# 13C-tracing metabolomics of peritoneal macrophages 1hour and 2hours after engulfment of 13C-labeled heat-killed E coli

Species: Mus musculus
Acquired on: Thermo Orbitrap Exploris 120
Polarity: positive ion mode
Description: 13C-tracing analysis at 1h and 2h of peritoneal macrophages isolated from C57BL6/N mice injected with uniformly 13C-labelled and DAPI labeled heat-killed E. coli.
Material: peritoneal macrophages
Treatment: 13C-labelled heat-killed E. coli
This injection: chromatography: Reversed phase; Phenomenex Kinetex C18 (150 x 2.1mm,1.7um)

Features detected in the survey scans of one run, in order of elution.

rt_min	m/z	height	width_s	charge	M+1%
0.61	369.885	8.4e4	1	-	-
0.61	427.844	8.1e4	1	-	-
0.61	418.777	7.2e4	2	-	-
0.61	532.698	5.9e4	1	-	-
0.61	284.889	8.7e5	3	-	-
0.61	320.866	7.9e5	3	-	-
0.61	382.866	5.8e5	5	-	-
0.61	148.060	4.3e5	2	-	-
0.61	344.845	3.3e5	2	-	-
0.61	402.803	3.0e5	2	-	-
0.61	240.925	2.2e5	6	-	-
0.61	87.081	1.8e5	4	-	-
0.61	192.024	1.6e5	2	-	-
0.61	101.096	1.2e5	4	-	-
0.61	300.863	1.1e5	3	-	-
0.61	409.903	1.0e5	2	-	-
0.61	522.762	9.1e4	2	-	-
0.61	214.006	8.9e4	1	-	-
0.61	580.721	8.8e4	2	-	-
0.61	306.871	8.6e4	2	-	-
0.61	380.821	7.3e4	2	-	-
0.61	524.807	7.2e4	3	-	-
0.61	558.739	5.6e4	2	-	-
0.61	333.965	5.4e4	1	-	-
0.61	349.900	4.6e4	1	-	-
0.62	342.847	1.1e6	2	-	-
0.62	404.848	3.4e5	3	-	-
0.62	278.881	2.3e5	3	-	-
0.62	462.806	1.9e5	2	-	-
0.62	248.197	1.8e5	2	-	-
0.62	358.821	1.7e5	2	-	-
0.62	520.765	1.3e5	2	-	-
0.62	124.938	1.2e5	4	-	-
0.62	416.780	1.0e5	2	-	-
0.62	498.783	8.8e4	3	-	-
0.62	462.759	8.4e4	2	-	-
0.62	582.766	7.5e4	2	-	-
0.62	638.679	6.9e4	2	-	-
0.62	311.983	6.6e4	1	-	-
0.62	114.066	6.6e4	2	-	-
0.62	420.822	5.6e4	3	-	-
0.62	203.053	4.7e5	2	-	-
0.62	502.825	1.3e5	3	-	-
0.62	494.742	9.7e4	2	-	-
0.62	323.011	8.9e4	2	-	-
0.62	205.068	7.5e4	1	-	-
0.62	464.803	6.8e4	2	-	-
0.62	440.777	6.7e4	2	-	-
0.62	440.824	6.0e4	4	-	-
0.62	140.068	5.1e4	2	-	-
0.62	132.077	9.4e5	1	-	-
0.62	74.060	6.2e5	1	-	-
0.62	623.805	4.7e4	2	-	-
0.63	146.118	2.0e5	1	-	-
0.63	505.891	1.9e5	2	-	-
0.63	589.873	1.1e5	4	-	-
0.63	556.899	8.1e4	2	-	-
0.63	700.885	6.5e4	2	-	-
0.63	217.082	5.4e4	3	-	-
0.63	534.917	5.3e4	1	-	-
0.63	647.832	5.3e4	4	-	-
0.63	649.829	4.8e4	1	-	-
0.63	463.906	4.7e4	4	-	-
0.63	116.071	8.7e5	1	-	-
0.63	447.932	3.6e5	4	-	-
0.63	438.984	3.2e5	2	-	-
0.63	500.985	2.8e5	2	1	18
0.63	381.026	1.9e5	2	-	-
0.63	375.018	1.8e5	3	-	-
0.63	121.065	1.5e5	65	-	-
0.63	558.943	1.4e5	2	-	-
0.63	620.944	1.2e5	3	-	-
0.63	440.981	1.1e5	2	-	-
0.63	616.902	1.1e5	2	-	-
0.63	678.902	1.0e5	2	-	-
0.63	494.977	9.2e4	3	-	-
0.63	73.275	8.7e4	1	-	-
0.63	554.902	8.5e4	2	-	-
0.63	563.849	8.2e4	3	-	-
0.63	498.940	7.9e4	2	-	-
0.63	432.976	7.2e4	2	-	-
0.63	651.873	6.7e4	4	-	-
0.63	638.884	6.0e4	2	-	-
0.63	474.961	5.4e4	2	-	-
0.63	538.958	5.2e4	2	-	-
0.64	457.021	1.2e6	3	1	11
0.64	348.070	1.2e6	1	1	10
0.64	479.003	8.2e5	3	1	12
0.64	417.002	5.5e5	2	1	11
0.64	370.052	4.5e5	1	-	-
0.64	598.962	2.5e5	2	1	18
0.64	531.914	2.5e5	4	1	27
0.64	293.086	2.0e5	2	-	-
0.64	536.961	1.5e5	2	-	-
0.64	392.034	1.4e5	1	-	-
0.64	449.929	1.3e5	4	-	-
0.64	507.888	1.2e5	2	-	-
0.64	674.957	1.2e5	4	-	-
0.64	496.943	1.0e5	2	-	-
0.64	472.995	1.0e5	4	-	-
